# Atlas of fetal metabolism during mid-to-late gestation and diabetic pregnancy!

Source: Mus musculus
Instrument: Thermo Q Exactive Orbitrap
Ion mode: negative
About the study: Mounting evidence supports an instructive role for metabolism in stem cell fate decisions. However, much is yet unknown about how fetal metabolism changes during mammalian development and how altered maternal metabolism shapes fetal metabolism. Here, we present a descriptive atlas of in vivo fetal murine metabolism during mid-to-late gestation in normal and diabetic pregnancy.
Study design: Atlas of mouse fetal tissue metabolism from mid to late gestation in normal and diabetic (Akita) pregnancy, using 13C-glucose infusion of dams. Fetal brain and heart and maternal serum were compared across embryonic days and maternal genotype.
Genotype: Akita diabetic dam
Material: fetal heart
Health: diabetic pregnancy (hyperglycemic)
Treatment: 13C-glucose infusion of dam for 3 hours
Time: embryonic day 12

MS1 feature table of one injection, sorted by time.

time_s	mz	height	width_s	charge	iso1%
644	354.0600	2.8e4	14	-	-
644	260.8822	2.3e4	14	-	-
644	264.8983	2.2e4	17	-	-
644	219.0502	1.8e4	21	-	-
644	482.9600	1.5e4	35	-	-
644	306.0756	1.4e4	83	-	-
644	179.0547	9.1e3	42	-	-
644	184.9418	8.9e3	17	-	-
644	185.0442	8.5e3	181	-	-
644	242.1026	7.7e3	70	-	-
647	187.0235	9.9e4	18	-	-
647	604.0683	5.8e4	18	1	43
647	181.0132	3.0e4	21	-	-
647	183.0302	2.7e4	28	-	-
647	125.0230	2.0e4	38	-	-
647	262.0562	1.9e4	21	-	-
647	86.0314	1.6e4	14	-	-
647	610.0883	1.4e4	14	-	-
647	458.0864	1.2e4	18	-	-
647	172.9825	1.1e4	14	-	-
647	163.0601	9.3e3	424	-	-
651	182.9346	8.1e4	42	-	-
651	366.0254	5.3e4	21	1	19
651	354.0427	5.2e4	21	-	-
651	124.0059	3.9e4	59	-	-
651	163.0137	2.4e4	25	-	-
651	207.0035	2.3e4	24	-	-
651	223.0234	1.5e4	14	-	-
651	272.0881	1.2e4	14	-	-
651	376.0242	1.2e4	14	-	-
651	215.0915	8.9e3	59	-	-
654	209.0081	2.2e5	21	1	9
654	94.9916	7.8e4	25	-	-
654	154.9641	3.3e4	25	-	-
654	152.9256	2.5e4	104	-	-
654	190.9977	2.2e4	21	-	-
654	180.9511	2.0e4	104	-	-
654	134.9717	1.1e4	91	-	-
654	240.1427	1.0e4	451	-	-
654	211.0352	9.7e3	14	-	-
